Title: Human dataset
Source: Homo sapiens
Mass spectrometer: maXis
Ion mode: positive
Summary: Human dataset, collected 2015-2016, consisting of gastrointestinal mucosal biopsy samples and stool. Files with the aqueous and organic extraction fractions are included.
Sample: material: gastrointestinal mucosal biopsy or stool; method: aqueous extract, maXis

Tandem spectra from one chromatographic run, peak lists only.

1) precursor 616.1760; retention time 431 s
124.077=10%, 144.083=11%, 167.117=10%, 168.122=9%, 170.092=10%, 200.143=9%, 214.912=9%, 232.131=9%, 235.121=9%, 306.153=11%, 328.958=9%, 330.345=9%, 334.354=11%, 337.216=9%, 344.980=9%, 373.869=10%, 388.247=10%, 389.931=9%, 442.348=9%, 463.559=12%, 498.143=12%, 504.990=9%, 507.991=9%, 555.166=11%, 557.165=55%, 558.154=25%, 559.156=12%, 616.178=100%

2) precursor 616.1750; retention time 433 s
102.068=3%, 111.073=3%, 135.166=2%, 151.098=2%, 155.102=2%, 166.097=2%, 205.049=2%, 350.193=2%, 352.961=3%, 416.731=3%, 418.264=2%, 423.245=2%, 430.391=2%, 432.888=2%, 447.907=3%, 460.239=2%, 477.972=2%, 499.151=3%, 544.149=3%, 555.166=3%, 556.173=3%, 557.161=50%, 558.161=25%, 559.169=5%, 600.660=2%, 604.813=2%, 614.175=4%, 616.176=100%

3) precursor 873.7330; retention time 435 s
110.071=65%, 120.079=34%, 129.099=100%, 130.065=25%, 132.076=23%, 136.074=74%, 159.094=46%, 169.096=23%, 183.079=26%, 185.092=48%, 185.122=29%, 187.106=26%, 201.117=29%, 211.141=24%, 226.157=27%, 235.107=24%, 270.141=24%, 272.176=24%, 274.133=24%, 293.107=25%, 388.235=25%, 413.168=27%, 443.197=38%, 503.224=28%, 593.312=25%, 756.652=33%, 813.108=25%, 844.484=25%

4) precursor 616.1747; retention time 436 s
177.116=1%, 185.127=1%, 265.100=1%, 295.145=1%, 330.787=1%, 470.124=1%, 481.311=1%, 485.132=1%, 486.082=1%, 498.148=5%, 499.145=1%, 543.146=2%, 544.151=1%, 555.169=3%, 556.171=2%, 557.163=35%, 558.167=15%, 559.167=3%, 598.188=1%, 614.181=9%, 616.176=100%

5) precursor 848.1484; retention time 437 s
110.072=38%, 120.079=22%, 129.102=100%, 132.079=26%, 136.077=26%, 139.086=20%, 157.095=28%, 159.090=32%, 159.108=23%, 183.146=26%, 185.089=21%, 187.108=19%, 201.121=26%, 211.143=18%, 213.086=27%, 265.096=18%, 266.114=19%, 270.181=25%, 286.116=28%, 312.151=19%, 316.169=19%, 342.206=24%, 345.161=19%, 355.187=25%, 556.440=18%, 673.346=19%, 812.770=37%, 839.519=19%

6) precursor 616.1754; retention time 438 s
470.101=1%, 496.144=1%, 498.146=3%, 499.154=3%, 543.145=2%, 544.154=1%, 555.170=4%, 556.170=2%, 557.162=41%, 558.164=18%, 559.174=4%, 572.134=1%, 614.178=7%, 616.176=100%

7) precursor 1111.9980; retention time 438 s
101.073=30%, 120.080=57%, 121.084=22%, 129.102=66%, 173.098=33%, 201.127=21%, 215.140=22%, 225.119=21%, 229.092=41%, 231.102=24%, 233.090=27%, 235.102=23%, 244.090=100%, 246.107=29%, 261.095=21%, 268.166=27%, 299.218=24%, 325.147=21%, 357.140=39%, 360.146=30%, 387.172=22%, 471.237=24%, 489.189=22%, 534.258=27%, 616.171=28%, 617.274=21%, 824.749=22%, 1070.495=23%

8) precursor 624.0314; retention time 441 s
331.951=2%, 393.969=4%, 413.976=2%, 415.971=2%, 455.988=3%, 475.993=4%, 477.991=7%, 540.008=14%, 558.013=7%, 622.029=100%, 624.031=4%

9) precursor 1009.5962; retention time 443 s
120.081=100%, 129.102=45%, 136.078=22%, 199.106=18%, 215.102=19%, 219.152=18%, 228.134=29%, 240.107=19%, 276.172=20%, 342.176=21%, 443.259=27%, 483.325=19%, 541.250=22%, 585.274=32%, 586.323=18%, 616.165=27%, 617.178=19%, 631.412=21%, 683.304=19%, 692.740=22%, 716.446=27%, 773.970=20%, 823.510=25%, 839.152=18%, 840.377=24%, 859.489=18%, 988.558=21%, 997.093=23%

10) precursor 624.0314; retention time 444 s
351.961=2%, 393.969=3%, 413.977=3%, 415.972=2%, 455.988=3%, 475.990=5%, 477.990=6%, 540.005=14%, 541.010=3%, 558.016=6%, 622.029=100%, 624.031=2%

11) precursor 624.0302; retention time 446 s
393.966=4%, 413.974=2%, 415.971=2%, 455.985=5%, 475.992=4%, 477.989=6%, 540.005=14%, 558.014=6%, 622.028=100%, 624.030=3%

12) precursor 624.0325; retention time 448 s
393.970=3%, 413.978=3%, 455.985=3%, 475.991=3%, 477.991=6%, 540.006=13%, 541.006=2%, 558.013=6%, 622.028=100%, 624.029=3%

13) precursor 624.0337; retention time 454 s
393.972=2%, 415.970=3%, 455.982=2%, 475.994=3%, 477.987=6%, 540.003=13%, 541.003=2%, 558.016=4%, 622.029=100%, 624.037=3%

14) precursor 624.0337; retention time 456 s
393.970=4%, 413.976=3%, 455.990=4%, 475.990=4%, 477.990=5%, 540.006=14%, 558.016=4%, 622.028=100%

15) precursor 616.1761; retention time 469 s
98.995=5%, 124.081=4%, 224.129=4%, 225.975=5%, 251.019=4%, 301.353=5%, 313.658=4%, 332.077=5%, 346.872=4%, 367.665=4%, 375.326=5%, 409.923=4%, 437.215=4%, 439.423=4%, 448.059=4%, 475.478=4%, 494.101=4%, 498.147=9%, 499.164=4%, 540.306=4%, 555.163=5%, 556.342=4%, 557.164=48%, 558.159=23%, 559.164=12%, 596.555=5%, 614.178=15%, 616.173=100%

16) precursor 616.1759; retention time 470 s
97.025=4%, 148.042=4%, 166.054=4%, 210.108=4%, 242.140=4%, 251.088=4%, 283.906=4%, 304.088=4%, 368.005=4%, 368.329=4%, 410.821=4%, 437.195=4%, 438.009=4%, 441.256=4%, 449.463=4%, 453.912=7%, 454.668=4%, 470.108=5%, 477.111=4%, 498.147=4%, 527.129=4%, 540.000=4%, 541.806=5%, 557.165=46%, 558.167=17%, 559.170=7%, 614.185=5%, 616.175=100%

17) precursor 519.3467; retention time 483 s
104.105=21%, 105.106=7%, 110.073=7%, 166.064=6%, 184.072=59%, 202.969=6%, 228.182=7%, 269.141=7%, 294.059=8%, 300.873=7%, 311.940=6%, 312.756=6%, 326.328=7%, 331.816=6%, 332.897=6%, 335.262=6%, 348.394=9%, 353.400=6%, 354.973=7%, 355.731=7%, 361.422=7%, 387.918=6%, 390.097=7%, 401.249=6%, 410.373=8%, 459.975=6%, 494.185=7%, 519.350=100%

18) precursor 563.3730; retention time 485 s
163.981=7%, 202.156=8%, 205.013=8%, 209.111=8%, 212.002=9%, 254.919=8%, 278.945=8%, 342.365=8%, 353.906=9%, 357.351=9%, 365.984=9%, 373.454=7%, 381.229=7%, 399.942=7%, 400.141=8%, 401.360=8%, 406.480=8%, 426.404=10%, 429.438=8%, 435.095=10%, 442.880=8%, 453.934=7%, 463.401=7%, 464.211=8%, 484.316=9%, 503.918=7%, 506.382=8%, 563.378=100%

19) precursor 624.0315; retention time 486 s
331.952=4%, 393.968=4%, 413.976=3%, 415.973=2%, 455.986=5%, 475.992=4%, 477.987=7%, 540.003=16%, 541.007=2%, 558.015=7%, 622.029=100%, 624.035=3%

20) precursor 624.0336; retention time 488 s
393.970=3%, 413.978=2%, 415.973=3%, 455.988=4%, 457.988=2%, 475.992=4%, 477.989=6%, 540.004=15%, 541.006=2%, 558.017=5%, 622.029=100%, 624.036=3%

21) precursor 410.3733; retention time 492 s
104.105=13%, 137.123=12%, 156.135=12%, 175.147=15%, 189.171=14%, 196.023=12%, 212.202=30%, 226.022=13%, 272.984=15%, 295.252=12%, 306.913=13%, 307.018=13%, 319.193=16%, 331.363=12%, 333.316=13%, 334.122=15%, 337.199=13%, 338.342=30%, 341.225=22%, 348.318=15%, 350.340=19%, 358.313=13%, 362.020=12%, 376.318=100%, 377.320=20%, 393.358=19%, 393.386=13%, 410.379=13%

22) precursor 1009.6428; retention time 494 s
120.079=100%, 129.101=42%, 136.075=89%, 143.120=21%, 157.137=21%, 183.150=51%, 204.088=26%, 204.131=22%, 215.140=27%, 217.062=37%, 221.128=26%, 244.089=32%, 250.126=21%, 256.165=20%, 284.191=60%, 314.121=25%, 315.127=37%, 326.170=52%, 357.170=23%, 405.232=28%, 428.209=23%, 621.354=29%, 716.951=20%, 719.367=20%, 794.405=32%, 840.383=20%, 889.505=20%, 907.489=22%

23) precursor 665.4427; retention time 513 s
136.074=5%, 141.140=5%, 162.998=5%, 168.110=5%, 184.072=8%, 194.086=5%, 215.047=5%, 218.087=6%, 265.892=5%, 268.139=5%, 313.285=5%, 332.135=5%, 386.998=5%, 399.302=5%, 405.482=6%, 455.559=5%, 480.177=5%, 489.463=5%, 524.587=6%, 541.709=5%, 548.899=5%, 564.971=6%, 570.310=5%, 592.702=5%, 622.024=20%, 637.790=5%, 649.317=5%, 665.442=100%

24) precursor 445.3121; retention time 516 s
141.903=12%, 153.003=12%, 167.079=12%, 174.008=10%, 174.071=10%, 215.000=10%, 215.082=10%, 251.997=12%, 275.093=12%, 289.887=12%, 303.371=11%, 304.109=11%, 306.896=10%, 311.164=10%, 314.660=10%, 320.081=9%, 341.239=11%, 347.391=10%, 353.083=11%, 361.210=11%, 361.873=12%, 365.022=11%, 372.820=10%, 373.012=11%, 397.919=10%, 407.223=10%, 443.309=10%, 445.308=100%

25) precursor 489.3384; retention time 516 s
149.017=8%, 153.013=8%, 155.078=8%, 157.104=8%, 164.986=8%, 250.990=9%, 252.959=10%, 297.846=10%, 298.138=8%, 301.892=8%, 315.349=9%, 316.999=9%, 319.868=8%, 325.832=9%, 328.828=9%, 339.245=8%, 365.045=9%, 371.177=8%, 373.235=8%, 375.199=8%, 375.333=8%, 376.074=10%, 378.014=9%, 396.186=9%, 403.001=8%, 413.832=8%, 436.803=12%, 489.338=100%

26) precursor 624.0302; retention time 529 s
393.970=4%, 415.971=3%, 455.984=3%, 475.992=3%, 477.988=6%, 540.006=13%, 541.009=2%, 558.015=5%, 622.029=100%, 624.032=3%

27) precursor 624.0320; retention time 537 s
331.954=3%, 351.962=2%, 393.969=4%, 413.977=3%, 415.971=3%, 455.987=3%, 475.994=3%, 477.989=6%, 540.005=17%, 558.016=6%, 622.029=100%, 624.032=2%

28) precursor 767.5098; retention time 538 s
104.108=9%, 110.070=8%, 178.114=8%, 181.096=7%, 184.070=12%, 198.918=8%, 203.009=8%, 306.153=10%, 319.383=8%, 329.146=13%, 376.943=8%, 395.873=8%, 441.536=9%, 476.182=8%, 498.708=8%, 500.808=8%, 503.806=8%, 541.964=8%, 543.257=8%, 576.099=9%, 603.234=10%, 622.063=10%, 647.406=8%, 679.727=9%, 705.147=8%, 710.012=8%, 737.970=9%, 767.510=100%

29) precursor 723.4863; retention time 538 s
104.109=6%, 120.084=8%, 129.086=6%, 146.106=6%, 185.114=7%, 187.137=7%, 259.109=9%, 300.942=7%, 356.159=6%, 386.238=7%, 414.917=7%, 424.028=7%, 426.992=7%, 499.767=7%, 500.261=6%, 500.545=8%, 507.933=7%, 550.032=6%, 559.016=6%, 587.317=6%, 618.106=7%, 620.994=6%, 622.035=10%, 629.993=6%, 661.826=6%, 666.894=6%, 719.078=8%, 723.483=100%

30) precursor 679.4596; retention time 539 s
104.104=4%, 115.043=4%, 119.087=4%, 136.916=4%, 155.093=3%, 174.071=3%, 186.087=3%, 242.146=4%, 324.655=4%, 384.258=4%, 424.917=4%, 428.461=4%, 433.469=4%, 446.716=4%, 448.307=4%, 451.173=4%, 458.687=5%, 476.047=4%, 486.218=4%, 504.382=3%, 508.067=4%, 525.503=4%, 551.657=4%, 554.227=3%, 568.709=4%, 622.032=13%, 641.383=4%, 679.460=100%

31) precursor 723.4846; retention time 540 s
111.069=9%, 140.040=8%, 185.168=8%, 196.101=9%, 221.127=8%, 250.111=8%, 298.097=9%, 328.168=8%, 328.853=8%, 331.171=9%, 361.131=8%, 387.268=8%, 435.227=9%, 451.731=9%, 454.481=8%, 486.275=9%, 492.205=8%, 539.995=9%, 556.793=9%, 561.259=8%, 566.267=9%, 599.451=9%, 624.664=9%, 625.167=9%, 632.098=9%, 669.204=9%, 697.752=10%, 723.486=100%

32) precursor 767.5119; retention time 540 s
93.072=14%, 104.110=13%, 110.069=23%, 133.082=13%, 142.076=14%, 157.134=14%, 159.074=14%, 184.071=22%, 205.078=19%, 244.096=14%, 258.861=15%, 313.147=14%, 356.103=14%, 401.193=15%, 441.239=14%, 485.060=14%, 492.828=16%, 495.216=18%, 513.301=16%, 556.492=16%, 584.336=17%, 608.122=14%, 610.278=14%, 614.839=16%, 618.813=15%, 636.855=14%, 667.290=14%, 767.509=100%

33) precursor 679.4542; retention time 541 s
121.086=5%, 131.058=5%, 171.069=5%, 184.073=5%, 187.140=5%, 203.971=5%, 232.128=5%, 263.002=5%, 320.252=5%, 381.998=6%, 423.216=5%, 446.867=5%, 448.092=5%, 448.362=5%, 457.536=5%, 459.268=5%, 467.664=5%, 508.498=5%, 510.200=5%, 513.203=6%, 515.333=5%, 569.464=6%, 596.273=6%, 601.992=5%, 604.657=5%, 611.813=5%, 622.029=13%, 679.459=100%

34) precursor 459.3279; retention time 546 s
136.922=5%, 141.128=4%, 166.979=5%, 175.914=4%, 176.908=5%, 207.921=4%, 266.909=4%, 268.965=4%, 287.000=4%, 292.306=6%, 293.091=5%, 309.905=4%, 321.910=5%, 322.829=4%, 326.213=6%, 330.982=4%, 332.012=4%, 341.224=7%, 344.035=4%, 356.351=5%, 369.159=5%, 376.421=5%, 383.197=4%, 385.304=4%, 386.442=4%, 394.322=6%, 400.018=5%, 459.327=100%

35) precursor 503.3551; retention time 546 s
116.012=6%, 136.930=5%, 164.019=5%, 166.087=5%, 180.933=5%, 184.072=5%, 186.074=5%, 195.008=5%, 203.176=7%, 207.058=5%, 258.957=5%, 261.947=5%, 314.318=6%, 339.289=6%, 359.374=5%, 363.286=5%, 365.297=7%, 367.833=5%, 368.410=5%, 395.853=5%, 399.974=5%, 404.860=5%, 430.391=5%, 444.272=5%, 446.026=5%, 459.211=5%, 459.266=9%, 503.351=100%

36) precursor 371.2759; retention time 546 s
120.975=6%, 136.935=6%, 163.953=5%, 167.999=6%, 169.975=6%, 183.070=8%, 186.949=5%, 200.907=6%, 203.988=7%, 213.991=6%, 250.943=7%, 259.916=6%, 260.988=7%, 262.934=6%, 264.091=7%, 279.923=6%, 281.033=6%, 281.995=6%, 289.988=8%, 306.993=6%, 310.000=6%, 319.999=6%, 322.074=6%, 331.214=6%, 331.950=7%, 371.274=100%

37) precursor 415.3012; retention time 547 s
136.927=8%, 138.915=5%, 154.019=5%, 156.927=5%, 183.118=5%, 184.073=9%, 192.951=5%, 197.911=5%, 203.111=6%, 212.883=6%, 229.181=6%, 233.157=6%, 237.885=5%, 240.101=5%, 246.989=5%, 252.962=5%, 260.205=5%, 270.115=6%, 278.869=5%, 284.171=5%, 289.217=5%, 292.904=5%, 303.059=5%, 315.900=5%, 354.089=5%, 365.246=5%, 369.162=7%, 415.304=100%

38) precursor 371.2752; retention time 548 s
91.058=10%, 158.926=8%, 159.081=8%, 160.044=8%, 180.144=9%, 183.954=8%, 190.075=7%, 190.959=8%, 201.904=8%, 214.889=10%, 218.981=8%, 230.805=9%, 246.068=8%, 246.886=8%, 246.908=8%, 248.951=8%, 252.939=7%, 253.202=9%, 260.937=10%, 276.312=9%, 288.979=9%, 304.825=8%, 309.005=9%, 316.155=8%, 323.218=8%, 326.084=8%, 355.951=8%, 371.275=100%

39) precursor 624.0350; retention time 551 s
331.955=3%, 393.971=4%, 413.974=3%, 455.988=3%, 475.996=4%, 477.990=6%, 540.005=14%, 541.006=2%, 558.014=5%, 622.030=100%, 624.035=3%

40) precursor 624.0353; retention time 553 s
331.953=2%, 393.971=4%, 413.978=2%, 415.969=3%, 455.988=2%, 475.991=3%, 477.989=5%, 540.005=14%, 541.008=3%, 558.017=6%, 622.029=100%, 624.032=3%

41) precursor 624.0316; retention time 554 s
393.970=5%, 413.978=3%, 415.971=3%, 455.989=3%, 475.994=5%, 477.988=7%, 540.007=13%, 541.010=2%, 558.017=4%, 622.029=100%, 624.032=5%

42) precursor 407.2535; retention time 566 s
95.086=10%, 105.002=12%, 113.000=37%, 119.013=10%, 119.104=10%, 136.040=17%, 161.136=12%, 169.024=100%, 170.035=18%, 180.997=10%, 195.931=13%, 210.902=15%, 211.923=11%, 212.918=13%, 215.894=11%, 242.119=12%, 258.093=10%, 284.836=11%, 286.902=13%, 298.988=12%, 303.173=10%, 318.033=10%, 337.104=13%, 339.223=11%, 348.854=10%, 356.291=11%, 387.033=12%, 405.159=12%

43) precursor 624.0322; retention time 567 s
393.971=3%, 415.974=2%, 475.993=3%, 477.987=5%, 540.007=13%, 541.009=3%, 558.015=4%, 622.029=100%, 624.035=3%

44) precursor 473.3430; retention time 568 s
150.947=6%, 166.986=6%, 176.992=5%, 199.111=6%, 232.975=6%, 235.867=6%, 240.094=6%, 246.999=6%, 250.937=6%, 265.989=6%, 271.044=7%, 298.100=6%, 300.966=6%, 323.347=6%, 325.875=6%, 325.908=5%, 326.393=6%, 331.192=6%, 339.088=6%, 348.929=12%, 365.132=8%, 366.902=6%, 370.357=5%, 371.672=7%, 432.222=6%, 435.194=7%, 440.963=6%, 473.343=100%

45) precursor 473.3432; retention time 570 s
95.080=5%, 131.006=6%, 148.983=5%, 161.070=5%, 170.973=5%, 175.023=5%, 211.214=5%, 214.936=5%, 265.921=5%, 271.985=6%, 289.050=5%, 296.201=5%, 299.997=5%, 302.134=7%, 310.981=5%, 314.191=5%, 329.875=5%, 336.089=6%, 344.027=6%, 373.989=5%, 390.934=5%, 393.031=5%, 415.980=5%, 422.860=6%, 424.019=5%, 429.224=5%, 471.308=6%, 473.344=100%

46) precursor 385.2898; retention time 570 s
118.920=9%, 126.991=11%, 133.063=9%, 145.104=10%, 146.113=8%, 159.044=9%, 172.089=9%, 176.950=9%, 198.895=9%, 224.956=9%, 229.986=9%, 238.076=10%, 239.885=9%, 239.925=11%, 250.080=8%, 254.017=12%, 258.900=8%, 276.934=10%, 279.078=10%, 283.890=8%, 302.006=9%, 305.871=10%, 308.114=13%, 310.936=8%, 311.329=9%, 339.220=9%, 372.201=11%, 385.289=100%

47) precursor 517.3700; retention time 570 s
125.023=9%, 136.068=9%, 139.055=10%, 177.029=10%, 184.075=10%, 193.155=9%, 193.985=11%, 205.075=13%, 220.959=9%, 238.961=10%, 241.116=10%, 243.114=13%, 256.016=9%, 299.990=12%, 301.771=9%, 312.985=9%, 330.870=9%, 331.352=9%, 340.041=10%, 372.816=9%, 392.116=10%, 394.338=10%, 405.065=11%, 406.994=9%, 410.321=10%, 429.121=10%, 461.174=9%, 517.369=100%

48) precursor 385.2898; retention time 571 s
80.978=7%, 97.070=6%, 125.930=7%, 136.921=6%, 147.858=6%, 154.897=6%, 173.009=6%, 190.960=6%, 191.001=7%, 199.944=6%, 202.997=6%, 217.102=6%, 218.952=6%, 222.930=7%, 226.918=7%, 228.943=7%, 248.863=6%, 280.004=7%, 280.060=6%, 294.131=6%, 295.196=7%, 310.003=6%, 316.977=7%, 326.893=6%, 348.951=7%, 348.996=6%, 383.201=12%, 385.291=100%

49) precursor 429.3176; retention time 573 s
135.110=7%, 137.133=8%, 166.981=9%, 173.979=6%, 196.857=8%, 197.855=7%, 198.890=7%, 214.872=9%, 248.101=7%, 264.088=7%, 264.113=8%, 266.243=8%, 267.114=6%, 278.112=7%, 311.154=6%, 311.185=7%, 313.880=7%, 320.847=7%, 320.886=7%, 324.863=7%, 331.305=8%, 343.913=8%, 350.019=7%, 365.863=7%, 390.286=7%, 391.403=7%, 427.354=8%, 429.317=100%

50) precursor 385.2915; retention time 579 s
98.979=10%, 109.100=10%, 112.034=11%, 133.067=11%, 136.928=10%, 161.956=12%, 183.116=11%, 183.973=11%, 187.982=11%, 213.916=11%, 243.927=10%, 247.929=11%, 264.994=10%, 293.050=12%, 296.196=20%, 298.083=10%, 298.121=10%, 309.121=11%, 321.204=16%, 322.000=12%, 324.317=10%, 325.904=11%, 335.218=14%, 336.830=12%, 339.228=13%, 347.885=10%, 355.866=10%, 385.292=100%

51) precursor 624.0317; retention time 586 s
331.953=2%, 393.969=4%, 413.978=3%, 415.972=3%, 475.994=3%, 477.988=5%, 540.006=11%, 558.018=4%, 622.029=100%, 624.031=3%
